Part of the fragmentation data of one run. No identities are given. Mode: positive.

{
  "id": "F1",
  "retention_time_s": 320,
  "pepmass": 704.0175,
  "peakList": [[659.943,16],[704.011,100]]
}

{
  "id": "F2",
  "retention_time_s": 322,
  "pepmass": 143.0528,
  "peakList": [[59.061,49],[82.995,49],[84.081,76],[84.085,100],[101.004,49],[101.109,100],[101.949,49],[125.026,49],[143.056,49]]
}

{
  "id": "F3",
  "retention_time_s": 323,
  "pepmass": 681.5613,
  "peakList": [[672.990,17],[681.561,100]]
}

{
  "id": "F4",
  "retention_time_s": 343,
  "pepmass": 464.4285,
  "peakList": [[74.096,12],[74.103,12],[195.128,15],[447.111,27],[447.117,27],[447.383,15],[447.389,42],[447.398,100],[447.413,31],[464.427,58]]
}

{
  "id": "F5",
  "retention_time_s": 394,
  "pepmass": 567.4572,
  "peakList": [[293.037,5],[320.843,5],[482.240,5],[482.823,5],[483.199,5],[507.078,5],[507.778,5],[507.874,5],[514.615,5],[522.953,5],[523.906,5],[567.457,100]]
}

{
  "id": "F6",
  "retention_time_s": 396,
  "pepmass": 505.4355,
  "peakList": [[59.062,28],[165.092,44],[429.363,22],[429.369,33],[447.362,28],[447.371,55],[447.380,72],[447.386,55],[496.876,22],[505.438,100]]
}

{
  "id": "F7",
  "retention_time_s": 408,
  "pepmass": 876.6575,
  "peakList": [[599.488,8],[876.647,67],[876.655,41],[876.663,100]]
}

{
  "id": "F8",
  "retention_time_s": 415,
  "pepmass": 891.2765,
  "peakList": [[59.069,4],[830.178,4],[831.156,4],[831.958,4],[891.264,100],[891.276,61],[891.285,78]]
}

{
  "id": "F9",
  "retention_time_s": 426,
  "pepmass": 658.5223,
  "peakList": [[130.157,5],[497.361,9],[497.373,19],[497.383,29],[497.395,14],[497.401,14],[641.485,14],[658.516,100],[658.527,62]]
}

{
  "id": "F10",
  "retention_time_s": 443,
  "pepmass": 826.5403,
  "peakList": [[549.459,19],[549.475,40],[549.485,74],[549.492,59],[809.479,16],[809.507,43],[809.515,35],[809.527,27],[826.540,100],[826.552,88]]
}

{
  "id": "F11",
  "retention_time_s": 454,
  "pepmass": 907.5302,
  "peakList": [[283.010,4],[907.527,100],[907.536,44]]
}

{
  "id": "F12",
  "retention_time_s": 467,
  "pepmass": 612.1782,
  "peakList": [[357.063,13],[612.177,100],[612.184,74]]
}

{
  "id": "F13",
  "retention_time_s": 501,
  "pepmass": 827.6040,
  "peakList": [[756.556,17],[768.534,12],[769.529,46],[769.537,100],[769.544,58],[769.552,83],[769.564,62],[769.572,29],[769.580,38],[827.600,90],[827.609,89]]
}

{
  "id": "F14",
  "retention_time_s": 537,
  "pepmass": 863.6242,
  "peakList": [[806.513,14],[806.541,36],[806.553,90],[806.561,78],[806.577,41],[806.585,50],[806.605,22],[845.616,18],[863.616,100],[863.628,82]]
}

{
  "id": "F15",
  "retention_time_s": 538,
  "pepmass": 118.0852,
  "peakList": [[56.059,3],[57.902,3],[58.065,5],[59.078,5],[59.086,5],[72.082,5],[86.095,16],[86.097,18],[86.101,16],[101.117,8],[118.081,34],[118.086,100]]
}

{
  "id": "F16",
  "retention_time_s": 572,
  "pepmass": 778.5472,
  "peakList": [[720.537,7],[720.575,7],[778.537,100],[778.548,84]]
}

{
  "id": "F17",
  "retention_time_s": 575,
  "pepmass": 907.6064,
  "peakList": [[629.544,20],[630.544,29],[630.551,45],[630.561,41],[890.547,20],[890.568,45],[890.585,49],[890.602,33],[907.594,80],[907.603,100],[907.616,84]]
}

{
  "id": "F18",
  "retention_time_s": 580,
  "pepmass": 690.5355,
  "peakList": [[184.075,5],[309.255,5],[499.004,5],[549.482,5],[551.358,5],[557.062,5],[583.121,5],[638.809,5],[660.204,5],[681.339,5],[690.535,100]]
}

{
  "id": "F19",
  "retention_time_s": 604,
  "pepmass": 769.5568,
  "peakList": [[124.997,2],[769.548,35],[769.560,59],[769.567,100]]
}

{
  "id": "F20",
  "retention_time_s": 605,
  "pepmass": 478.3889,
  "peakList": [[88.110,58],[88.112,42],[88.115,53],[88.119,26],[478.382,47],[478.388,100],[478.395,69]]
}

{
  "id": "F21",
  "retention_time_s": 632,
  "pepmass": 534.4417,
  "peakList": [[145.013,10],[329.211,10],[330.214,21],[331.205,21],[517.345,11],[517.393,79],[517.403,85],[517.413,100],[517.422,74],[517.429,74],[534.446,78]]
}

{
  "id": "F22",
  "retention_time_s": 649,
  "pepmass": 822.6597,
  "peakList": [[764.573,35],[764.585,40],[764.593,70],[764.609,50],[822.660,100]]
}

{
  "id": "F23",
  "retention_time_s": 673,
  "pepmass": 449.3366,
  "peakList": [[58.891,2],[58.901,2],[59.066,31],[449.334,100],[449.343,54]]
}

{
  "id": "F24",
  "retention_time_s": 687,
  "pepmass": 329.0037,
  "peakList": [[98.980,20],[98.984,20],[98.987,27],[174.990,67],[174.994,33],[176.983,13],[176.987,27],[250.997,27],[251.001,27],[252.988,20],[252.993,33],[252.997,46],[253.002,40],[329.001,100]]
}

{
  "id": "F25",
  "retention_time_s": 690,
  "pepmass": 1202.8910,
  "peakList": [[750.488,5],[808.573,11],[1199.144,11],[1202.880,100],[1202.895,78]]
}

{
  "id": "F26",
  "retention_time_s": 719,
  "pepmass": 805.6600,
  "peakList": [[746.590,14],[747.579,31],[747.590,49],[747.610,45],[747.621,54],[747.633,22],[747.640,14],[805.649,100],[805.665,46]]
}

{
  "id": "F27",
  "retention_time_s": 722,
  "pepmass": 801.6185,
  "peakList": [[184.073,5],[746.581,10],[746.608,20],[768.564,10],[801.610,100],[801.626,75]]
}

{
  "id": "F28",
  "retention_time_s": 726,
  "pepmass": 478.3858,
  "peakList": [[88.112,62],[88.115,52],[320.222,5],[354.971,5],[478.386,100]]
}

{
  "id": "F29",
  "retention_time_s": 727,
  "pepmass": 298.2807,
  "peakList": [[59.065,11],[149.132,11],[248.244,11],[248.253,17],[256.961,11],[265.246,5],[266.017,5],[266.248,22],[266.253,28],[298.278,100]]
}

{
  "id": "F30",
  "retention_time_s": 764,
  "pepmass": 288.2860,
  "peakList": [[55.071,5],[271.220,11],[271.253,39],[271.265,89],[288.283,100]]
}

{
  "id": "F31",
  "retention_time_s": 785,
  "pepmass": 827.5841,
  "peakList": [[184.069,8],[761.625,8],[827.573,100],[827.585,67],[827.593,58]]
}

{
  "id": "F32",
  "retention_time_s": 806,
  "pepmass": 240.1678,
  "peakList": [[70.067,16],[127.083,100],[180.973,51],[223.122,16],[223.152,16],[240.166,67]]
}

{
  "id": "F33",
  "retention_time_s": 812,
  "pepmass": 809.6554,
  "peakList": [[629.589,6],[647.602,6],[791.632,12],[791.652,16],[791.668,12],[809.646,100],[809.654,77],[809.662,94]]
}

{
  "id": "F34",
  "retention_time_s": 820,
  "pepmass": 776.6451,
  "peakList": [[184.074,7],[776.648,99],[776.656,100]]
}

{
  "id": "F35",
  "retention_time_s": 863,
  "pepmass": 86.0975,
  "peakList": [[56.056,4],[58.066,4],[58.076,4],[71.073,8],[71.080,4],[86.096,80],[86.100,100]]
}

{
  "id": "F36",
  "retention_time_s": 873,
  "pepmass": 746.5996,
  "peakList": [[369.357,12],[430.343,12],[706.670,12],[746.595,100]]
}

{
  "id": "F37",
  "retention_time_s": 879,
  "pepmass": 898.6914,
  "peakList": [[838.651,23],[838.663,17],[838.671,34],[838.680,28],[838.704,40],[898.686,100],[898.699,77]]
}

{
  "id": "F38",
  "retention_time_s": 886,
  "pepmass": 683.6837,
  "peakList": [[59.059,11],[683.679,100],[683.690,55]]
}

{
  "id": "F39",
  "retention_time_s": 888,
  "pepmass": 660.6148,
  "peakList": [[141.162,3],[660.610,100],[660.621,60]]
}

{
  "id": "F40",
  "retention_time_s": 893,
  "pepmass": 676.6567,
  "peakList": [[264.269,7],[658.618,15],[658.625,42],[658.640,52],[658.651,45],[658.658,44],[658.669,25],[658.680,15],[676.648,100],[676.660,68]]
}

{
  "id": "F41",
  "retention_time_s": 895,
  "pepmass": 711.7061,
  "peakList": [[711.517,10],[711.581,10],[711.596,13],[711.611,32],[711.619,29],[711.626,35],[711.638,45],[711.660,22],[711.675,26],[711.694,54],[711.702,100],[711.713,60],[711.720,61],[711.739,16],[711.747,10],[712.007,10]]
}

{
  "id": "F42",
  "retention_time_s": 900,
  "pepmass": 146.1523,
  "peakList": [[56.052,5],[57.935,5],[58.063,5],[58.073,5],[60.081,5],[62.064,5],[69.040,5],[72.087,5],[86.095,14],[86.101,9],[87.041,5],[100.079,5],[100.114,9],[104.108,9],[128.153,5],[129.153,5],[131.082,5],[146.151,62],[146.155,100]]
}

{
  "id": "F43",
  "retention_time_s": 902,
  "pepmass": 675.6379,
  "peakList": [[159.112,4],[673.539,7],[675.630,88],[675.638,100]]
}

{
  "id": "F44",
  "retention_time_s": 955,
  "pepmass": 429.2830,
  "peakList": [[59.068,19],[429.281,100],[429.287,69]]
}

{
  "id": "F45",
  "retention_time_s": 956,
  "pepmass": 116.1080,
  "peakList": [[72.083,5],[74.099,100]]
}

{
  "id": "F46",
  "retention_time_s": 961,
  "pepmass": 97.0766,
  "peakList": [[55.026,3],[56.051,6],[56.056,9],[70.064,3],[70.072,3],[80.051,3],[82.053,3],[97.073,53],[97.075,100]]
}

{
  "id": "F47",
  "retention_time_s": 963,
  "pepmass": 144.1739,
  "peakList": [[59.066,10],[60.045,16],[60.049,21],[74.099,10],[102.088,16],[102.095,16],[102.126,10],[144.173,100]]
}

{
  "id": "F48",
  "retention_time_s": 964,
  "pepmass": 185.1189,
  "peakList": [[81.045,10],[84.084,42],[126.094,10],[142.936,10],[166.965,10],[185.117,100],[185.123,47]]
}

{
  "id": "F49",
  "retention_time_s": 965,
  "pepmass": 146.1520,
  "peakList": [[57.074,3],[58.065,3],[58.073,3],[83.086,3],[86.096,7],[88.052,3],[100.114,11],[101.058,3],[104.031,3],[104.109,14],[104.986,3],[128.068,3],[128.126,3],[128.147,3],[129.092,3],[133.107,3],[146.150,57],[146.155,100]]
}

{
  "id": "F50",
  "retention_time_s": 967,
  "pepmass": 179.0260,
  "peakList": [[118.973,14],[120.973,64],[120.976,71],[120.984,78],[137.996,36],[138.003,100],[138.008,36],[161.998,22],[179.026,64]]
}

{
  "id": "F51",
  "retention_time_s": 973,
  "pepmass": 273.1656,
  "peakList": [[57.077,5],[59.061,10],[59.066,10],[171.096,10],[214.996,10],[215.000,25],[215.006,30],[273.164,100]]
}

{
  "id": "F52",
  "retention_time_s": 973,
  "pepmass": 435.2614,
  "peakList": [[59.060,5],[179.022,11],[179.026,17],[377.123,17],[377.224,11],[435.261,100]]
}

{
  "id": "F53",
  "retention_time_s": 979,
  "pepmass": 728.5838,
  "peakList": [[728.539,17],[728.554,17],[728.569,33],[728.577,100],[728.588,78],[728.600,39],[728.607,50],[728.653,11],[728.672,11],[728.821,5],[728.939,11],[729.069,5]]
}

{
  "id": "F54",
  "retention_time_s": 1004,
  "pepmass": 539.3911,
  "peakList": [[522.129,39],[539.383,77],[539.393,100]]
}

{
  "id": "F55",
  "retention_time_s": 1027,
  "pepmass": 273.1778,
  "peakList": [[214.998,67],[215.002,100],[215.011,51]]
}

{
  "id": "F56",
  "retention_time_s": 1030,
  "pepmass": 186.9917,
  "peakList": [[88.022,20],[104.992,40],[104.996,33],[127.953,27],[145.096,40],[169.961,67],[169.967,100],[186.990,67],[186.994,80]]
}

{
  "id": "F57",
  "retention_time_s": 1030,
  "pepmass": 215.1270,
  "peakList": [[59.061,50],[59.066,62],[131.082,24],[156.946,24],[157.023,24],[173.122,24],[215.126,100]]
}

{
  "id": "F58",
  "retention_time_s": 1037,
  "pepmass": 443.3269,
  "peakList": [[59.061,14],[117.118,9],[383.240,9],[385.170,14],[426.310,9],[443.323,100],[443.329,91]]
}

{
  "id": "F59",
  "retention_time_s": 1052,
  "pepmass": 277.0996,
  "peakList": [[59.062,5],[218.996,21],[219.000,21],[277.099,100]]
}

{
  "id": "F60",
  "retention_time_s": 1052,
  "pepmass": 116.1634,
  "peakList": [[72.081,6],[74.099,100]]
}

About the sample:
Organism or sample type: Homo sapiens
Preparation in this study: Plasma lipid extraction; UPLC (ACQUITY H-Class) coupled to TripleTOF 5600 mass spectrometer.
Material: plasma
Clinical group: cervical intraepithelial neoplasia grade 2/3
Study: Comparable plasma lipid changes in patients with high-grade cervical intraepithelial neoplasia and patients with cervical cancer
